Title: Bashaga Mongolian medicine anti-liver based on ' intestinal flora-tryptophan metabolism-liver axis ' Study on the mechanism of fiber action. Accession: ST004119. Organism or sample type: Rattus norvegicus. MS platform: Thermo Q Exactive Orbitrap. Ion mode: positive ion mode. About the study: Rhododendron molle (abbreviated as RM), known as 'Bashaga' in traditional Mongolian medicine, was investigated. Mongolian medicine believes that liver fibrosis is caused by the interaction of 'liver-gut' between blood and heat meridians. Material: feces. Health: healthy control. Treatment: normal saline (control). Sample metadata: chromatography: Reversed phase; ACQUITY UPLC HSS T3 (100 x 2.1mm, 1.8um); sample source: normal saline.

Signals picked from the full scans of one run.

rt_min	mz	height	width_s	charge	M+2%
3.50	331.2483	8.4e5	15	-	-
3.50	439.3176	8.2e5	17	-	-
3.50	235.1332	7.7e5	47	-	-
3.50	331.1180	7.3e5	15	-	-
3.50	311.0917	6.6e5	8	-	-
3.50	435.2863	6.4e5	13	-	-
3.50	532.2690	5.2e5	19	-	-
3.50	133.0652	4.7e5	26	-	-
3.50	446.2967	4.5e5	23	-	-
3.50	379.1751	4.2e5	11	-	-
3.50	465.3218	4.2e5	32	-	-
3.50	214.2168	4.1e5	8	-	-
3.50	179.1433	4.1e5	43	-	-
3.50	299.2009	4.0e5	69	-	-
3.50	347.1856	3.9e5	43	-	-
3.50	330.2643	3.6e5	25	-	-
3.50	157.1015	2.9e5	73	-	-
3.50	417.3009	2.5e5	21	-	-
3.50	257.1751	2.4e5	10	-	-
3.50	269.1904	1.9e5	13	-	-
3.53	348.1447	2.1e6	8	-	-
3.53	150.0917	1.4e6	13	-	-
3.53	426.0638	1.3e6	8	-	-
3.53	416.3376	9.3e5	8	-	-
3.53	371.2416	7.3e5	19	-	-
3.53	289.1802	6.3e5	28	-	-
3.53	168.1022	5.6e5	8	-	-
3.53	149.0601	4.9e5	13	-	-
3.53	288.2174	4.9e5	11	-	-
3.53	207.0656	4.6e5	32	-	-
3.53	111.5224	4.1e5	60	-	-
3.53	374.2908	3.3e5	8	-	-
3.53	201.1277	2.7e5	51	-	-
3.53	117.9600	1.6e5	11	-	-
3.57	621.2923	1.5e6	9	1	-
3.57	385.0375	1.3e6	8	-	-
3.57	134.0604	1.2e6	6	-	-
3.57	406.2344	1.0e6	15	-	-
3.57	448.2807	6.7e5	13	-	-
3.57	432.2966	4.6e5	13	-	-
3.60	291.1957	2.2e6	32	1	-
3.60	251.1282	1.2e6	11	-	-
3.60	307.1907	8.3e5	36	-	-
3.60	383.2051	7.9e5	15	-	-
3.60	187.1485	6.8e5	26	-	-
3.60	436.2693	6.3e5	11	-	-
3.60	229.1438	6.1e5	38	-	-
3.60	627.3392	5.9e5	15	-	-
3.60	336.2536	4.7e5	21	-	-
3.60	135.0808	4.6e5	61	-	-
3.60	623.3085	4.2e5	8	-	-
3.60	171.1020	3.7e5	13	-	-
3.60	215.1435	3.4e5	19	-	-
3.60	193.0863	3.2e5	57	-	-
3.60	425.2685	3.0e5	36	-	-
3.60	121.0653	3.0e5	38	-	-
3.60	281.1385	3.0e5	30	-	-
3.60	167.0706	2.8e5	56	-	-
3.60	343.2117	2.6e5	32	-	-
3.60	399.1468	2.6e5	15	-	-
3.60	163.0757	2.6e5	63	-	-
3.60	293.1380	2.5e5	32	-	-
3.60	153.0549	2.5e5	13	-	-
3.64	417.3327	2.0e6	11	1	-
3.64	267.1595	1.9e6	11	-	-
3.64	275.2009	1.8e6	39	-	-
3.64	347.2432	1.7e6	11	-	-
3.64	411.1918	1.6e6	9	-	-
3.64	243.0881	1.4e6	9	-	-
3.64	329.2325	1.3e6	17	-	-
3.64	445.2953	1.0e6	58	-	-
3.64	415.3190	7.7e5	32	1	-
3.64	265.1802	7.7e5	26	-	-
3.64	413.2517	7.3e5	21	-	-
3.64	430.3170	7.0e5	15	-	-
3.64	304.1912	6.7e5	6	-	-
3.64	125.0965	5.7e5	15	-	-
3.64	263.1283	5.1e5	17	-	-
3.64	247.1334	4.8e5	36	-	-
3.64	427.2313	4.6e5	19	-	-
3.64	147.0807	4.5e5	23	-	-
3.64	477.3215	4.5e5	34	-	-
3.64	217.1227	4.4e5	41	-	-
3.64	303.1597	4.2e5	15	-	-
3.64	205.1227	4.0e5	30	-	-
3.64	219.1747	4.0e5	28	-	-
3.64	401.1621	4.0e5	11	-	-
3.64	123.0808	3.9e5	49	-	-
3.64	311.1850	3.8e5	36	-	-
3.64	439.2847	3.7e5	64	-	-
3.64	375.2649	3.4e5	17	-	-
3.64	123.1172	3.3e5	47	-	-
3.64	425.2155	3.3e5	34	-	-
3.64	299.1855	3.2e5	28	-	-
3.64	337.1635	3.0e5	28	-	-
3.64	195.1020	2.8e5	53	-	-
3.64	257.1903	2.8e5	50	-	-
3.64	329.2116	2.7e5	34	-	-
3.64	357.2635	2.5e5	26	-	-
3.64	401.3058	2.5e5	15	-	-
3.64	428.3015	2.5e5	15	-	-
3.64	297.2218	2.4e5	21	-	-
3.64	321.2063	2.3e5	71	-	-
3.67	463.1844	2.1e6	9	-	-
3.67	422.2291	2.1e6	7	-	-
3.67	494.3114	1.9e6	11	1	-
3.67	476.3004	1.1e6	9	-	-
3.67	351.2164	9.8e5	62	-	-
3.67	319.2270	9.8e5	32	-	-
3.67	223.1696	8.7e5	13	-	-
3.67	447.3111	8.7e5	67	-	-
3.67	323.2584	7.0e5	28	-	-
3.67	323.1853	6.1e5	41	-	-
3.67	247.1696	5.9e5	49	-	-
3.67	443.2796	5.5e5	30	-	-
3.67	283.1907	5.1e5	21	-	-
3.67	376.2120	4.8e5	9	-	-
3.67	305.2478	4.7e5	36	-	-
3.67	241.1802	4.7e5	21	-	-
3.67	331.1906	4.7e5	49	-	-
3.67	565.3715	4.7e5	39	-	-
3.67	457.2955	4.5e5	67	-	-
3.67	243.1213	4.4e5	9	-	-
3.67	491.3005	4.3e5	26	-	-
3.67	407.2056	4.3e5	34	-	-
3.67	315.2323	4.3e5	32	-	-
3.67	301.2164	4.3e5	73	-	-
3.67	339.1798	4.3e5	30	-	-
3.67	341.1958	4.2e5	17	-	-
3.67	363.1793	3.7e5	32	-	-
3.67	464.3115	3.2e5	13	-	-
3.67	412.2927	3.1e5	15	-	-
3.67	477.2839	2.9e5	58	-	-
3.67	309.1695	2.7e5	41	-	-
3.67	114.0739	2.6e5	21	-	-
3.67	500.3586	2.5e5	15	-	-
3.67	345.2069	2.2e5	17	-	-
3.67	141.0912	1.8e5	17	-	-
3.71	219.1382	1.2e6	34	-	-
3.71	251.2009	1.1e6	11	-	-
3.71	269.2115	9.6e5	11	-	-
3.71	419.2916	7.6e5	13	-	-
3.71	359.2697	6.5e5	11	-	-
3.71	326.1963	6.0e5	28	-	-
3.71	399.2725	5.4e5	24	-	-
3.71	473.2901	3.7e5	32	-	-
3.71	435.2369	3.0e5	15	-	-
3.71	222.1572	2.5e5	30	-	-
3.75	327.2168	1.6e6	26	-	-
3.75	480.3176	1.5e6	9	1	-
3.75	517.3293	9.2e5	17	1	-
3.75	467.2764	5.2e5	13	-	-
3.75	186.2220	4.9e5	11	-	-
3.75	405.1913	4.6e5	9	-	-
3.75	430.2261	4.3e5	15	-	-
3.75	409.2205	4.1e5	62	-	-
3.75	175.1485	4.1e5	66	-	-
3.75	379.2118	3.7e5	15	-	-
3.75	363.3110	3.1e5	13	-	-
3.75	515.2829	2.7e5	9	-	-
3.75	415.2676	2.6e5	36	-	-
3.75	291.1589	2.2e5	13	-	-
3.75	353.1955	2.1e5	24	-	-
3.78	239.1281	1.9e6	11	-	-
3.78	432.2419	1.7e6	13	1	-
3.78	335.2220	9.8e5	45	1	-
3.78	369.2426	8.9e5	50	-	-
3.78	221.1175	8.4e5	9	-	-
3.78	403.3537	8.1e5	11	-	-
3.78	281.1751	8.0e5	26	-	-
3.78	423.2759	7.9e5	19	-	-
3.78	411.2363	7.8e5	24	1	-
3.78	321.1697	7.4e5	13	-	-
3.78	397.2569	6.8e5	52	-	-
3.78	273.1852	6.6e5	36	-	-
3.78	607.3128	6.3e5	11	-	-
3.78	263.1645	5.7e5	43	-	-
3.78	457.3319	5.4e5	17	-	-
3.78	463.3057	5.3e5	56	-	-
3.78	449.3269	5.1e5	43	-	-
3.78	391.2101	5.1e5	21	-	-
3.78	472.2431	4.9e5	13	-	-
3.78	421.3068	4.3e5	19	-	-
3.78	503.2993	3.9e5	58	-	-
3.78	563.3562	3.9e5	52	-	-
3.78	456.2597	3.8e5	9	-	-
3.78	295.1908	3.5e5	23	-	-
3.78	345.3002	3.4e5	19	-	-
3.78	385.2930	3.3e5	9	-	-
3.78	345.2274	3.1e5	38	-	-
3.78	337.2012	2.9e5	24	-	-
3.78	375.2534	2.8e5	19	-	-
3.78	155.1069	2.8e5	83	-	-
3.78	415.2479	2.8e5	26	-	-
3.78	357.2062	2.5e5	21	-	-
3.78	401.2322	2.4e5	21	-	-
3.78	275.1644	2.4e5	15	-	-
3.78	433.2587	2.4e5	17	-	-
3.78	448.3148	2.4e5	19	-	-
3.78	479.3000	2.4e5	64	-	-
3.78	289.2166	2.3e5	13	-	-
3.78	319.1905	2.3e5	17	-	-
3.82	387.2532	2.0e6	26	1	-
3.82	346.1653	1.1e6	11	-	-
3.82	351.2320	9.8e5	13	-	-
3.82	339.2532	9.3e5	43	-	-
3.82	357.2430	4.2e5	26	-	-
3.82	375.2164	3.2e5	62	-	-
3.82	261.1853	3.1e5	30	-	-
3.82	475.3429	3.0e5	17	-	-
3.82	293.1751	2.9e5	36	-	-
3.82	143.0858	2.4e5	19	-	-
3.82	169.1225	2.3e5	15	-	-
3.85	375.3221	2.1e6	17	-	-
3.85	139.1120	9.7e5	15	-	-
3.85	427.3210	7.3e5	19	-	-
3.85	299.2371	5.5e5	13	-	-
3.85	285.1853	4.2e5	26	-	-
3.85	271.2059	3.2e5	32	-	-
3.85	253.1952	2.8e5	11	-	-
3.89	429.3004	1.6e6	36	1	-
3.89	609.3287	1.6e6	9	1	-
3.89	333.2062	1.6e6	34	1	-
3.89	239.1644	1.5e6	17	-	-
3.89	455.3157	1.2e6	24	1	-
3.89	425.2514	9.6e5	11	-	-
3.89	279.1594	9.3e5	73	-	-
3.89	349.2012	8.7e5	34	-	-
3.89	412.3060	8.3e5	11	-	-
3.89	879.3811	7.8e5	17	-	-
3.89	341.2476	7.5e5	17	-	-
3.89	257.1748	7.4e5	11	-	-
3.89	315.1958	7.1e5	34	-	-
3.89	359.2584	6.4e5	13	-	-
3.89	297.1692	6.4e5	41	-	-
3.89	902.3665	4.9e5	15	-	-
3.89	303.1959	4.8e5	28	-	-
3.89	409.3102	4.8e5	17	-	-
3.89	423.2896	3.9e5	54	-	-
3.89	414.2315	3.9e5	11	-	-
3.89	341.2693	3.9e5	32	-	-
3.89	277.1802	3.8e5	58	-	-
3.89	406.3797	3.2e5	9	-	-
3.89	403.2840	2.5e5	13	-	-
3.93	221.1539	1.5e6	41	-	-
3.93	440.1944	1.3e6	13	-	-
3.93	110.5222	1.1e6	26	-	-
3.93	237.1488	1.1e6	70	-	-
3.93	241.1434	1.0e6	19	-	-
3.93	190.0503	9.4e5	11	-	-
3.93	281.1381	8.4e5	9	-	-
3.93	212.1281	5.4e5	17	-	-
3.93	293.1860	4.5e5	24	-	-
3.93	111.5413	2.6e5	188	-	-
3.93	505.3525	2.5e5	30	-	-
3.96	321.2427	1.1e6	47	-	-
3.96	132.0811	9.3e5	6	-	-
3.96	327.1680	8.8e5	6	-	-
3.96	295.1526	7.2e5	11	-	-
3.96	128.1432	6.8e5	13	-	-
3.96	303.2321	5.9e5	58	-	-
3.96	255.1592	5.7e5	13	-	-
3.96	433.2207	5.1e5	32	-	-
3.96	125.0599	4.9e5	6	-	-
3.96	467.3160	2.7e5	37	-	-
4.00	384.2382	1.2e6	11	-	-
4.00	613.3596	1.2e6	13	1	-
4.00	373.3063	8.5e5	9	-	-
4.00	200.2573	7.1e5	9	-	-
4.00	441.3003	6.8e5	62	-	-
4.00	116.1438	6.7e5	11	-	-
4.00	435.2736	6.4e5	9	-	-
4.00	447.2728	6.0e5	11	-	-
4.00	393.2262	5.0e5	34	-	-
4.00	464.2839	3.9e5	9	-	-
4.00	273.1488	3.6e5	13	-	-
4.03	473.3264	1.8e6	15	1	-
4.03	363.3007	1.8e6	15	1	-
4.03	413.3043	1.6e6	58	1	-
4.03	431.3161	1.4e6	39	-	-
4.03	403.2482	1.4e6	26	1	-
4.03	253.1435	1.3e6	9	-	-
4.03	137.0599	9.9e5	11	-	-
4.03	427.2836	8.0e5	85	1	-
4.03	385.2377	7.9e5	11	-	-
4.03	287.2008	6.3e5	30	-	-
4.03	347.2218	6.2e5	22	-	-
4.03	417.2256	4.3e5	34	-	-
4.03	272.1857	3.9e5	13	-	-
4.03	383.2583	3.7e5	56	-	-
4.03	459.2731	2.9e5	64	-	-
4.03	291.1592	2.6e5	9	-	-
4.03	341.2116	2.5e5	32	-	-
4.07	408.3950	2.0e6	9	-	-
4.07	417.2634	1.2e6	19	1	-
4.07	247.1807	1.1e6	6	-	-
4.07	414.3215	9.4e5	11	-	-
4.07	416.2469	9.1e5	26	-	-
4.07	401.2688	8.9e5	13	-	-
4.07	457.2561	7.0e5	9	-	-
4.07	294.2146	6.8e5	13	-	-
4.07	457.2337	5.9e5	9	-	-
4.07	399.2531	5.7e5	19	-	-
4.07	461.2894	4.5e5	58	-	-
4.07	361.2376	4.0e5	37	-	-
4.07	359.2220	3.9e5	56	-	-
4.07	417.3360	2.4e5	34	-	-
4.07	225.1485	1.9e5	11	-	-
4.10	277.1437	1.4e6	9	-	-
4.10	195.1384	1.0e6	24	-	-
4.10	245.1538	8.4e5	11	-	-
4.10	149.0964	8.4e5	11	-	-
4.10	472.3496	3.8e5	13	-	-
4.10	295.1907	2.8e5	19	-	-
4.10	340.2570	2.3e5	13	-	-
4.14	367.3322	1.4e6	9	-	-
4.14	214.2532	1.3e6	9	-	-
4.14	333.2637	1.2e6	9	-	-
4.14	315.2532	1.1e6	7	-	-
4.14	135.1171	6.6e5	11	-	-
4.14	384.2595	5.6e5	9	-	-
4.14	421.2585	5.5e5	13	-	-
4.14	247.1333	4.0e5	9	-	-
4.14	317.1748	2.5e5	15	-	-
4.14	337.2007	2.3e5	39	-	-
4.14	471.2746	2.2e5	24	-	-
4.14	199.1485	2.0e5	19	-	-
4.14	352.2195	1.8e5	19	-	-
4.18	333.2427	1.9e6	17	1	-
4.18	150.0916	1.3e6	9	-	-
4.18	475.3058	5.9e5	37	-	-
4.18	371.2433	4.7e5	11	-	-
4.18	611.3433	3.9e5	15	-	-
4.18	370.2591	2.9e5	9	-	-
4.18	401.2326	2.2e5	17	-	-
4.21	347.3061	1.4e6	11	-	-
4.21	379.2466	6.3e5	15	-	-
4.21	359.2698	2.3e5	13	-	-
4.21	143.1069	2.0e5	13	-	-
4.21	413.2694	2.0e5	24	-	-
4.25	353.2307	2.3e6	11	1	-
4.25	277.2165	1.9e6	26	1	-
4.25	110.5222	7.9e5	13	-	-
4.25	229.1438	5.8e5	11	-	-
4.25	607.3130	4.1e5	11	-	-
4.25	335.1851	2.1e5	17	-	-
4.29	267.1958	1.7e6	11	-	-
4.29	337.2376	1.3e6	58	1	-
4.29	325.2002	1.2e6	13	-	-
4.29	123.0444	8.5e5	6	-	-
4.29	349.2376	7.5e5	11	-	-
4.29	331.2270	7.4e5	11	-	-
4.29	285.2064	6.8e5	9	-	-
4.29	385.2740	4.9e5	13	-	-
4.29	412.2360	4.6e5	11	-	-
4.29	433.3320	4.4e5	32	-	-
4.29	323.2220	4.3e5	19	-	-
4.29	381.2267	3.4e5	22	-	-
4.29	231.1748	3.3e5	19	-	-
4.29	445.2574	3.2e5	19	-	-
4.29	517.3148	2.8e5	30	-	-
4.29	515.2990	2.7e5	26	-	-
4.29	305.2113	2.6e5	34	-	-
4.29	501.2835	2.6e5	30	-	-
4.29	422.2904	2.6e5	13	-	-
4.29	259.1695	2.5e5	39	-	-
4.29	549.3411	2.5e5	24	-	-
4.29	343.2271	2.5e5	60	-	-
4.29	167.9822	2.2e5	177	-	-
4.29	269.1902	2.2e5	17	-	-
4.29	451.3202	2.2e5	24	-	-
4.29	383.2424	2.2e5	19	-	-
4.29	389.1945	2.0e5	22	-	-
4.29	460.3140	1.9e5	32	-	-
4.29	207.1747	1.8e5	19	-	-
4.29	117.0703	1.6e5	26	-	-
4.32	365.3167	2.0e6	9	1	-
4.32	383.3272	1.7e6	11	-	-
4.32	471.3111	1.4e6	19	1	-
4.32	293.6508	1.3e6	9	-	-
4.32	267.1594	1.3e6	9	-	-
4.32	415.3212	1.2e6	13	1	-
4.32	491.3359	1.1e6	9	-	-
4.32	277.1438	9.4e5	13	-	-
4.32	249.1488	9.1e5	9	-	-
4.32	343.2636	9.1e5	6	-	-
4.32	133.0651	8.0e5	11	-	-
4.32	317.2114	8.0e5	64	-	-
4.32	395.2413	7.3e5	30	-	-
4.32	487.3053	6.8e5	19	1	-
4.32	431.2786	6.2e5	11	-	-
4.32	313.2165	6.1e5	9	-	-
4.32	207.0655	5.4e5	9	-	-
4.32	453.3002	5.3e5	19	-	-
4.32	289.2164	5.2e5	13	-	-
4.32	503.3370	4.7e5	41	-	-
4.32	419.2421	4.5e5	58	-	-
4.32	501.3207	4.4e5	37	-	-
4.32	469.2956	4.1e5	13	-	-
4.32	545.3451	4.1e5	21	-	-
